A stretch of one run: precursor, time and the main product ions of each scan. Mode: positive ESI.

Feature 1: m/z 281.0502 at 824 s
111.1382,32;
123.0245,120;
149.1365,46;
155.0742,26;
166.1812,48;
167.1685,39;
168.1869,74;
169.0911,61;
179.1355,41;
189.1447,28;
203.1649,59;
207.1187,64;
211.1388,29;
217.2242,27;
221.2123,212;
223.0299,87;
235.0968,159;
237.1343,35;
245.1812,142;
253.3066,39;
263.1415,999;
264.1412,66

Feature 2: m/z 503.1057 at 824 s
121.0273,41;
133.0855,35;
147.0656,153;
149.0448,999;
165.0890,26;
167.0556,151;
197.0787,25;
221.0845,236;
239.0951,70;
251.0453,30;
264.2679,138;
280.2636,44;
281.0509,854;
299.0616,724;
310.1654,25;
326.9646,207;
341.0173,180;
344.9765,402;
359.0283,175;
399.0021,43;
415.0360,491;
433.9800,26

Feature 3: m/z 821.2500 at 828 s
367.2934,178;
389.1466,187;
417.0931,220;
471.2809,209;
521.5369,233;
535.4216,187;
550.7418,189;
633.3256,395;
635.3782,287;
671.3827,427;
685.3275,200;
691.5903,294;
736.2319,564;
739.1392,250;
749.6808,292;
758.5842,203;
761.4311,999;
763.6748,327;
777.2081,569;
802.5466,283;
803.4979,991;
804.7288,363

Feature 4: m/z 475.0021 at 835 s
181.1014,79;
195.0613,77;
197.2278,85;
213.1147,90;
269.1841,106;
345.1903,131;
355.2388,98;
387.2344,91;
399.0794,82;
401.2058,152;
414.4829,217;
415.2198,269;
416.2326,118;
417.2572,95;
418.3177,181;
419.2194,165;
439.2599,176;
456.3193,314;
457.2834,999;
458.8333,869;
459.9348,278;
466.3933,82

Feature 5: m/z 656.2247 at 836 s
130.0240,30;
177.1083,37;
221.0842,74;
223.0632,146;
266.9986,95;
281.0498,214;
285.0087,276;
299.0612,172;
341.0181,135;
355.0696,999;
359.0278,111;
365.2482,31;
371.1028,47;
382.9813,36;
415.0373,40;
429.0942,44;
465.3108,33;
484.8655,32;
487.3929,31;
544.1874,34;
558.2419,38;
600.2512,37

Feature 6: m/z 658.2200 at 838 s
206.9074,13;
222.9844,41;
225.0386,12;
355.0244,149;
356.0687,115;
357.1200,246;
371.0698,96;
372.0659,57;
373.0418,165;
445.1001,29;
446.0840,36;
447.0750,123;
459.3180,46;
573.1743,18;
579.0508,59;
592.4724,12;
593.5089,49;
595.0189,999;
595.6448,15;
623.3175,21;
640.4764,41;
641.4732,87

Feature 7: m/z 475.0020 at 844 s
283.1600,75;
285.1547,91;
325.2404,73;
327.1830,67;
329.2263,77;
340.8733,83;
387.2592,99;
388.4005,83;
399.0316,93;
401.3114,115;
412.2768,85;
413.2441,83;
414.2112,121;
415.1784,277;
417.2384,198;
418.3484,184;
419.3032,285;
429.3984,88;
439.2179,140;
456.3605,151;
457.2875,999;
458.3646,243

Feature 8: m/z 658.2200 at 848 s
309.2579,57;
355.1470,98;
356.0437,101;
357.0919,123;
371.2469,79;
373.1520,89;
445.2271,68;
447.2063,78;
459.3098,363;
473.2094,60;
565.3223,72;
570.0172,71;
573.2418,174;
579.2354,56;
584.3343,56;
594.6816,178;
595.2905,715;
598.1498,120;
599.9289,94;
639.5813,126;
640.5876,381;
641.4734,999

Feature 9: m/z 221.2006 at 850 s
95.1017,30;
109.0938,37;
111.0247,104;
113.1062,21;
125.0738,90;
131.1450,52;
136.1026,26;
137.1631,34;
139.1035,33;
145.1914,40;
151.1877,39;
161.0677,363;
163.0714,256;
164.1502,116;
165.1955,113;
175.9438,40;
179.1058,171;
179.9412,70;
191.1965,27;
193.2020,250;
203.1798,999;
204.1648,259

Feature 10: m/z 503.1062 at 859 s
95.0850,20;
121.0285,35;
133.0858,56;
147.0654,220;
149.0446,999;
165.0910,28;
167.0551,148;
221.0842,212;
223.0894,21;
239.0948,91;
255.1190,24;
264.2679,163;
265.2721,22;
280.2629,32;
281.0505,736;
299.0617,570;
326.9652,200;
341.0169,200;
344.9756,352;
359.0285,187;
371.2055,35;
415.0355,451

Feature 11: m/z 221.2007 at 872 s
109.0530,87;
111.1177,43;
113.0467,58;
127.1270,32;
133.1649,50;
136.9345,39;
149.1130,62;
151.0561,61;
159.1415,86;
161.1036,89;
161.8509,49;
163.0339,192;
165.1644,120;
175.1457,356;
177.1003,110;
178.1808,67;
179.0733,386;
179.8969,32;
184.9573,57;
193.1933,106;
203.0986,999;
204.1142,118

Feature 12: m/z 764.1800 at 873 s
429.6677,15;
537.1282,21;
625.0944,47;
643.3041,18;
655.2642,24;
657.0682,171;
679.4486,44;
699.2600,34;
701.0905,16;
702.4051,28;
703.7437,20;
704.4825,26;
706.4360,29;
713.1926,55;
728.1602,49;
729.1539,203;
731.2628,31;
735.9039,16;
745.1758,85;
746.4735,423;
747.2061,999;
748.1260,23

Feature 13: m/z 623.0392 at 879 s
221.1528,78;
401.0311,142;
409.1972,52;
437.2738,57;
461.0009,91;
463.2733,52;
465.3050,65;
491.4456,46;
493.4713,112;
507.5039,44;
521.2122,79;
523.2697,66;
535.0809,999;
537.8408,51;
560.2392,56;
563.2211,405;
564.4835,89;
565.3678,146;
579.2973,65;
604.6313,61;
605.5166,262;
614.9823,388

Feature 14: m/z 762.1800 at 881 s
147.0654,70;
149.0447,372;
184.0732,227;
221.0840,189;
223.0634,286;
225.0430,102;
239.0943,65;
281.0507,276;
285.0089,75;
299.0612,210;
341.0166,121;
344.9754,72;
355.0696,583;
359.0284,98;
400.9837,999;
415.0360,401;
418.9944,354;
460.9481,112;
475.0022,624;
489.0545,617;
534.9695,211;
563.0718,133

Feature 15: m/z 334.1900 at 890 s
97.0620,527;
99.0758,244;
100.9577,540;
109.0023,331;
111.0373,166;
112.9698,300;
114.9715,308;
123.0993,139;
124.9786,134;
140.9249,142;
148.9707,248;
155.1792,145;
157.0683,269;
167.0372,251;
169.0814,387;
170.9957,414;
271.1387,123;
275.0505,177;
288.2853,115;
299.1958,197;
316.2161,495;
317.1891,999

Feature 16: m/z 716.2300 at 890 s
147.0655,12;
149.0447,69;
163.0602,23;
207.0321,15;
221.0844,43;
223.0635,111;
225.0430,52;
237.0792,477;
266.9988,40;
281.0508,166;
285.0094,121;
297.0826,40;
299.0615,139;
311.0980,23;
341.0173,302;
355.0696,999;
359.0281,282;
371.1005,151;
415.0375,17;
429.0879,322;
445.1190,22

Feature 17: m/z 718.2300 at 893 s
149.0448,113;
223.0637,184;
237.0792,740;
238.0799,171;
239.0758,233;
281.0508,195;
283.0482,100;
285.0094,150;
299.0607,159;
301.0588,94;
341.0175,251;
342.0176,177;
343.0147,321;
355.0698,868;
356.0702,508;
357.0670,999;
359.0280,266;
360.0289,149;
361.0253,280;
429.0878,166;
430.0893,129;
431.0865,355

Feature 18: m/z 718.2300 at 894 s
281.0086,68;
282.9935,45;
297.0147,70;
299.0012,66;
355.0306,174;
356.0461,96;
357.0370,209;
371.0504,190;
372.0641,115;
373.0676,222;
429.0591,484;
430.0861,387;
431.0573,996;
445.0861,258;
446.1086,187;
447.0822,514;
521.1200,88;
652.9553,180;
667.2964,48;
668.5271,397;
669.1764,999;
683.1231,781

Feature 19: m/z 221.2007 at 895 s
107.0704,30;
109.0649,20;
121.1007,47;
123.1143,38;
125.0831,130;
131.0170,21;
133.1611,27;
135.0655,44;
136.8604,27;
147.1744,19;
149.0177,74;
150.9877,44;
157.2031,29;
161.0482,218;
161.8308,18;
163.1490,260;
165.2020,94;
175.1771,191;
179.2083,172;
193.0674,199;
203.1298,999;
204.0004,55

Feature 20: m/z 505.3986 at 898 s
277.1153,82;
281.0824,129;
283.1554,179;
329.2833,159;
385.3411,108;
391.3297,83;
417.0787,325;
431.3516,173;
445.2838,375;
446.2693,108;
447.2302,263;
448.3080,124;
459.2414,150;
461.5403,114;
469.2370,96;
475.4773,82;
484.3918,129;
487.4529,955;
488.4216,210;
489.1991,357;
496.9807,999;
497.8790,156

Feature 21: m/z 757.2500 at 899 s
253.1683,403;
279.2474,224;
469.3818,229;
470.3577,212;
497.4655,271;
569.0658,513;
626.2968,207;
627.4041,500;
637.4059,309;
667.1321,330;
669.1261,389;
672.3020,342;
683.5142,431;
697.3198,493;
698.8371,227;
699.6888,332;
711.4212,253;
713.3081,313;
721.4122,240;
722.8802,252;
738.7113,561;
739.4855,999

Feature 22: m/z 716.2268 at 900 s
147.0654,19;
149.0447,114;
163.0606,22;
207.0316,36;
221.0838,40;
223.0636,155;
225.0428,95;
237.0791,635;
239.0933,18;
266.9983,116;
281.0508,229;
285.0094,242;
297.0819,22;
299.0615,205;
311.0984,28;
324.9853,17;
341.0170,397;
355.0696,999;
359.0279,364;
371.1010,71;
415.0363,23;
429.0875,151

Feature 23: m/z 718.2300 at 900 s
149.0448,155;
223.0632,161;
237.0789,880;
238.0801,297;
239.0757,240;
266.9987,109;
281.0498,205;
283.0479,174;
285.0084,307;
287.0063,181;
299.0615,204;
301.0578,149;
341.0169,385;
342.0164,187;
343.0158,346;
355.0699,907;
356.0704,454;
357.0671,999;
359.0291,377;
360.0277,123;
361.0253,342;
431.0841,208

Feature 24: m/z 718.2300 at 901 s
223.1285,43;
281.1101,43;
297.1042,54;
299.1301,57;
355.1986,168;
356.2005,89;
357.1723,155;
371.1444,187;
372.2364,79;
373.1939,173;
429.1509,425;
430.1576,242;
431.1436,898;
445.1876,198;
446.2209,191;
447.1747,412;
521.2532,101;
653.1403,134;
668.0076,136;
669.1468,999;
682.7172,91;
683.3994,541

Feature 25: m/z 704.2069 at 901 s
147.0654,12;
149.0447,57;
207.0324,27;
223.0634,341;
225.0433,132;
266.9987,108;
281.0508,266;
285.0092,300;
297.0817,32;
299.0613,228;
341.0172,213;
355.0695,999;
359.0278,204;
371.1004,57;
373.0798,11;
429.0878,80

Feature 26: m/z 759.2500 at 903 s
184.0240,999;
281.1070,245;
369.2792,189;
427.2945,146;
430.1547,236;
455.3256,217;
504.2431,213;
557.4136,154;
629.3863,274;
671.2196,379;
673.5081,217;
675.1082,174;
678.2663,157;
697.9606,135;
699.3389,776;
700.4824,265;
701.5833,321;
716.4048,139;
739.7821,191;
740.9484,195;
741.6829,766;
742.5751,294

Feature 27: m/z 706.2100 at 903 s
149.0448,112;
223.0633,425;
224.0641,103;
225.0550,174;
266.9987,113;
281.0510,325;
282.0511,107;
283.0479,152;
285.0094,363;
286.0093,120;
287.0061,210;
299.0612,285;
301.0579,157;
341.0160,163;
342.0158,96;
343.0150,213;
355.0695,873;
356.0702,496;
357.0670,999;
359.0279,151;
361.0264,191;
431.0863,96

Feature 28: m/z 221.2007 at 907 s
109.0524,81;
113.0575,52;
121.0140,33;
125.1272,34;
133.0605,57;
134.0599,44;
139.0184,37;
147.1906,27;
149.0610,43;
151.1619,43;
158.0845,23;
161.2104,148;
163.0589,258;
164.1997,114;
165.0275,47;
175.2206,145;
177.1587,42;
179.2296,176;
189.1658,26;
191.1524,30;
203.1472,999;
204.0956,57

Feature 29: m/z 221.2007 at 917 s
81.1148,31;
88.9841,31;
109.0793,78;
110.9936,30;
113.0988,43;
120.9878,67;
123.0477,165;
125.0062,72;
137.0051,42;
143.1106,28;
145.1875,27;
146.9702,36;
149.1620,50;
151.0308,44;
161.0649,219;
175.0912,341;
177.0411,130;
178.0948,25;
179.1134,159;
193.1263,124;
203.0954,999;
204.0813,160

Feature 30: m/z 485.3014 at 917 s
91.9968,316;
93.9201,263;
117.1334,342;
123.0413,518;
130.0359,359;
164.9198,371;
179.1034,314;
181.0830,999;
183.0634,425;
195.0988,627;
221.9268,320;
223.0931,710;
237.1087,476;
253.1399,545;
295.1540,467;
325.1626,438;
329.1752,380;
330.1737,672;
353.1904,848;
397.1912,574;
425.1753,468;
477.1015,309

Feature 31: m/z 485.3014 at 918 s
223.1432,135;
251.2460,144;
253.1835,138;
339.2243,196;
353.2925,292;
355.2431,216;
359.3522,315;
381.4676,148;
397.3327,258;
400.2812,134;
401.1906,162;
411.2558,257;
425.2182,999;
426.2612,151;
427.3573,352;
439.2950,175;
449.4252,136;
466.7057,273;
467.4454,883;
468.3615,321;
476.2579,193;
476.9925,147

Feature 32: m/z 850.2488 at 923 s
93.0609,47;
149.0443,99;
189.8435,52;
223.0630,167;
225.0418,78;
266.9995,93;
281.0513,268;
285.0094,336;
299.0608,311;
304.1228,50;
341.0167,283;
343.0019,48;
355.0696,999;
359.0286,296;
385.9713,54;
390.4141,52;
429.0880,74;
494.2336,52;
549.3132,52;
592.7479,62;
605.5720,48;
661.4244,47

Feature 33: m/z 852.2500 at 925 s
281.0001,74;
283.0867,41;
355.0675,370;
356.0513,199;
357.0519,263;
371.0732,108;
372.0767,64;
373.0538,89;
429.0573,72;
430.0796,53;
431.0660,85;
445.0597,90;
446.1266,62;
447.1110,105;
503.0612,64;
504.1292,52;
505.1140,115;
521.1135,41;
578.2308,46;
579.1747,86;
815.3820,48;
817.0692,999

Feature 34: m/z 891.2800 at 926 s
439.2684,282;
535.3885,266;
549.3822,260;
575.3687,510;
577.1990,300;
587.3564,246;
621.2720,245;
668.3552,272;
669.2748,612;
673.3851,360;
719.2129,376;
761.5244,284;
805.9786,999;
806.9546,293;
808.4752,376;
831.4584,714;
833.3893,371;
843.3182,245;
855.4807,603;
858.2916,374;
872.7758,878;
873.5356,478

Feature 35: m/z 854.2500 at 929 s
281.0890,51;
283.0522,77;
355.1007,212;
356.0897,179;
357.0835,365;
358.0702,123;
359.0700,90;
371.0376,72;
373.1061,111;
431.0872,105;
433.2112,69;
446.2191,53;
447.1213,102;
448.2164,57;
505.1418,108;
507.2122,82;
579.1379,55;
580.2400,57;
581.2009,68;
817.1849,55;
818.2975,221;
819.2226,999

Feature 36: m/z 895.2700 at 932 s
279.1881,507;
431.6607,306;
449.1085,999;
521.3535,337;
542.3042,286;
543.2581,339;
577.5197,331;
595.3619,635;
681.2379,287;
689.6195,801;
707.4663,340;
725.6895,286;
734.4371,450;
745.7858,315;
756.6110,287;
765.4426,262;
810.4460,570;
811.2755,453;
832.2229,376;
834.4746,286;
835.4940,721;
836.8894,720

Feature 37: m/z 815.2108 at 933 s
311.2317,181;
355.2815,192;
369.1489,268;
487.4330,247;
501.3776,250;
519.2860,196;
527.4274,179;
629.6777,201;
631.0408,283;
665.4967,230;
685.5822,208;
693.6747,186;
703.3965,220;
730.4094,297;
752.4464,208;
755.7225,370;
757.4434,271;
764.8370,158;
771.4839,532;
780.9135,187;
796.8384,999;
797.8130,525

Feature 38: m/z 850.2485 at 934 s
98.9920,27;
149.0446,135;
223.0632,176;
225.0427,98;
250.2094,28;
266.9978,131;
281.0514,293;
285.0089,319;
299.0615,225;
310.9168,28;
324.9963,33;
341.0172,328;
355.0697,999;
359.0284,264;
415.0358,55;
417.3593,29;
429.0869,99;
503.8245,30;
536.8593,29;
561.8904,29;
755.4223,28;
780.3727,28

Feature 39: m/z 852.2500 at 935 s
281.0307,76;
281.9590,37;
283.0951,44;
355.0903,343;
356.1158,181;
357.0584,300;
371.0912,84;
372.0793,58;
373.0982,71;
429.1092,79;
430.1323,46;
431.1325,107;
445.2028,93;
446.1997,57;
447.1046,113;
503.2293,68;
504.1323,85;
505.1220,136;
521.2343,48;
579.1278,74;
815.5608,81;
817.0739,999

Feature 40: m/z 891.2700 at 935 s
223.1479,358;
355.2711,776;
355.9026,382;
375.1406,477;
445.0724,999;
457.1305,417;
533.3735,278;
543.3668,534;
571.4572,388;
601.2424,348;
644.4735,366;
661.5505,349;
667.7143,370;
717.3524,331;
771.2917,471;
792.7157,278;
824.8417,286;
828.4729,444;
830.6421,568;
831.6545,597;
833.5856,993;
860.8687,349

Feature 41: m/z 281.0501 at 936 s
123.0840,61;
151.1083,34;
161.1250,31;
166.1298,29;
169.1624,29;
170.9627,26;
181.1365,55;
193.1190,50;
203.1558,38;
207.1363,54;
209.2130,27;
219.2387,30;
220.2200,36;
221.1314,303;
223.1585,119;
235.1133,160;
239.1514,57;
245.3015,150;
249.2529,32;
253.0994,41;
263.1528,999;
264.3112,59

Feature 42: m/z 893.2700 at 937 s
286.2457,238;
343.1152,459;
353.3221,314;
427.0867,265;
431.4288,478;
449.0205,385;
469.3737,999;
498.5502,337;
521.4913,413;
525.4061,311;
541.1643,564;
587.3279,437;
604.2819,320;
631.3781,627;
639.2695,278;
689.4198,317;
703.5346,308;
714.3634,273;
743.3593,742;
807.1731,392;
851.5132,557;
875.6639,617

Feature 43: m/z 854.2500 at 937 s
283.0670,60;
355.0045,134;
356.0536,193;
357.0695,311;
358.1051,173;
359.1316,88;
371.2006,56;
373.1404,96;
375.1425,57;
431.1740,63;
446.2313,58;
447.0582,125;
448.1191,71;
449.0831,50;
505.1475,77;
506.1714,70;
507.1629,63;
579.3018,78;
580.1548,51;
581.1500,59;
817.9448,151;
819.1483,999

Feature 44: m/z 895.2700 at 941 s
283.2705,236;
535.2996,315;
595.9255,242;
635.6141,467;
647.0446,336;
667.4562,305;
697.3422,233;
705.4298,251;
731.5195,262;
737.8687,451;
764.2164,308;
807.4390,741;
808.1353,319;
808.7684,327;
810.3351,448;
831.5005,323;
833.2365,339;
835.5436,999;
836.6780,441;
837.7786,251;
852.4577,324;
877.6319,884

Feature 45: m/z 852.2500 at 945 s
281.0386,56;
355.0481,348;
356.1151,191;
357.0875,243;
371.0305,153;
372.0109,83;
373.1395,106;
428.9996,87;
431.1879,95;
445.0820,76;
446.2461,57;
447.1495,128;
503.1893,53;
504.0590,58;
505.2267,195;
578.1245,62;
579.1294,75;
767.4082,101;
814.9443,74;
816.1305,202;
817.1536,999;
834.6285,91

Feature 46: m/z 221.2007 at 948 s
89.0837,38;
98.9970,33;
111.0600,75;
118.8643,45;
120.8898,35;
125.0686,41;
133.0705,49;
136.1380,92;
137.1683,39;
147.1045,63;
149.1776,41;
157.0603,42;
160.9962,248;
163.0205,143;
165.1442,62;
175.1941,286;
177.1372,139;
179.0086,92;
185.1363,33;
193.1743,101;
203.1502,999;
204.0351,97

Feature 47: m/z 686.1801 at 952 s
149.0448,24;
207.0322,48;
209.0116,18;
223.0636,586;
225.0429,210;
266.9989,68;
281.0510,509;
285.0095,186;
297.0821,69;
299.0616,435;
341.0175,118;
355.0698,999;
359.0283,113;
371.1008,42;
373.0811,12;
429.0882,184;
668.4333,11

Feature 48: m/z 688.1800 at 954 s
223.0635,798;
224.0631,218;
225.0475,318;
227.0391,83;
281.0508,565;
282.0510,218;
283.0476,381;
285.0097,248;
286.0102,85;
287.0069,94;
297.0819,92;
299.0609,465;
300.0612,193;
301.0586,316;
343.0158,107;
355.0696,837;
356.0698,519;
357.0670,999;
359.0270,80;
361.0232,116;
429.0890,115;
431.0854,235

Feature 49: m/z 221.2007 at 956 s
94.9737,41;
109.0367,95;
111.0627,60;
112.9658,94;
118.0437,73;
123.0020,32;
135.1079,73;
136.0401,43;
147.0873,70;
161.0931,229;
162.0297,71;
163.0993,363;
163.9998,69;
165.0563,201;
175.1884,372;
177.1663,60;
179.1544,45;
179.9818,27;
192.9990,249;
202.0780,37;
203.1606,999;
204.1852,82

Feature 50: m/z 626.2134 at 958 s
110.1021,26;
149.0435,39;
156.9856,39;
223.0635,300;
225.0422,64;
262.9443,34;
266.9990,57;
276.3138,30;
281.0507,281;
283.2625,35;
284.8389,26;
285.0097,211;
299.0608,201;
341.0170,199;
343.0991,34;
355.0694,999;
359.0284,161;
429.0912,51;
492.8530,30;
515.8136,28;
564.0258,27;
577.3871,28

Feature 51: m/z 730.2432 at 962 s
147.0655,29;
149.0447,120;
167.0554,16;
207.0322,31;
221.0838,65;
223.0635,151;
225.0428,117;
239.0941,23;
251.0948,84;
266.9982,99;
281.0507,207;
285.0093,256;
297.0805,18;
299.0615,186;
324.9838,14;
341.0172,475;
355.0696,999;
359.0280,403;
371.1004,57;
400.9833,16;
415.0350,27;
429.0880,186

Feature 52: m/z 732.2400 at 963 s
149.0447,146;
223.0634,158;
225.0461,95;
281.0506,212;
283.0486,132;
285.0086,157;
287.0066,94;
299.0607,141;
301.0612,90;
341.0173,351;
342.0177,186;
343.0143,348;
355.0693,899;
356.0697,442;
357.0667,999;
359.0280,320;
360.0286,164;
361.0254,323;
373.1012,89;
429.0878,189;
430.0892,139;
431.0860,389

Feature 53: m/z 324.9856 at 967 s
119.1129,79;
123.0451,78;
137.0961,132;
155.0738,75;
167.1105,64;
181.1275,110;
195.1287,64;
207.2485,138;
209.1481,85;
237.2460,124;
251.2090,113;
263.2538,103;
264.1622,101;
265.2738,431;
267.2656,342;
269.0457,65;
279.1807,174;
281.1148,177;
283.1284,144;
289.3299,130;
306.2307,283;
307.2375,999

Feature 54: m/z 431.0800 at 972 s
98.9841,14;
147.0655,65;
149.0447,329;
150.0438,53;
151.0414,105;
167.0554,56;
169.0514,17;
207.0310,11;
225.0429,39;
226.0459,17;
227.0381,26;
311.2936,32;
325.9840,13;
326.9843,44;
341.0175,220;
342.0178,236;
343.0150,999;
344.9952,29;
359.0281,185;
360.0284,230;
361.0256,962;
431.0864,233

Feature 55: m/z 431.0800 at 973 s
311.2721,37;
340.9601,170;
341.9747,185;
342.9710,999;
358.9753,26;
359.9677,29;
360.9417,153;
413.2133,14

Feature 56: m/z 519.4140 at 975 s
280.3042,83;
313.3317,88;
357.8791,86;
387.2141,103;
389.3050,216;
403.2394,97;
417.0650,75;
431.3842,224;
435.2995,82;
443.2860,87;
445.4868,82;
459.1655,485;
460.0794,145;
461.2961,398;
473.3726,120;
477.1308,102;
483.4071,144;
484.1940,127;
500.4890,173;
501.4637,999;
502.4491,228;
510.5983,179

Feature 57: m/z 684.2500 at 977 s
133.0863,16;
149.0447,51;
221.0844,88;
223.0637,111;
225.0432,29;
239.0954,23;
266.9983,49;
281.0508,155;
285.0093,126;
297.0812,27;
299.0617,119;
341.0176,82;
355.0695,999;
359.0279,86;
371.0998,64;
400.9853,37;
415.0364,39;
418.9935,13;
429.0876,86;
489.0523,10;
569.4023,25

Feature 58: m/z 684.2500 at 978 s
222.9889,39;
281.0288,13;
355.0363,677;
371.0231,253;
429.0974,29;
445.0825,137;
576.3094,15;
577.0989,72;
590.5751,11;
591.7541,57;
593.0715,999;
667.6006,31

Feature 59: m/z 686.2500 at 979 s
121.9767,47;
149.0449,64;
221.0847,103;
223.0644,117;
225.0609,50;
266.9969,50;
281.0515,150;
286.0085,45;
287.0040,82;
299.0586,120;
300.0580,49;
301.0604,92;
315.7475,46;
343.0135,90;
355.0697,816;
356.0706,470;
357.0673,999;
361.0284,75;
409.8727,45;
430.0923,51;
468.3580,47;
632.9743,50

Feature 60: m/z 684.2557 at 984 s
100.0889,26;
133.0854,41;
149.0449,53;
221.0844,89;
223.0636,104;
225.0427,48;
239.0944,28;
266.9988,80;
281.0510,217;
285.0090,219;
299.0612,144;
341.0165,121;
354.2946,25;
355.0695,999;
359.0293,118;
371.0962,32;
400.9855,56;
415.0329,43;
429.0837,39;
503.3863,27;
563.4988,25;
569.4026,63

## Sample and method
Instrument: LTQ Velos ETD
Run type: blank
Method: LC-MS/MS lipidomics, positive mode
Title: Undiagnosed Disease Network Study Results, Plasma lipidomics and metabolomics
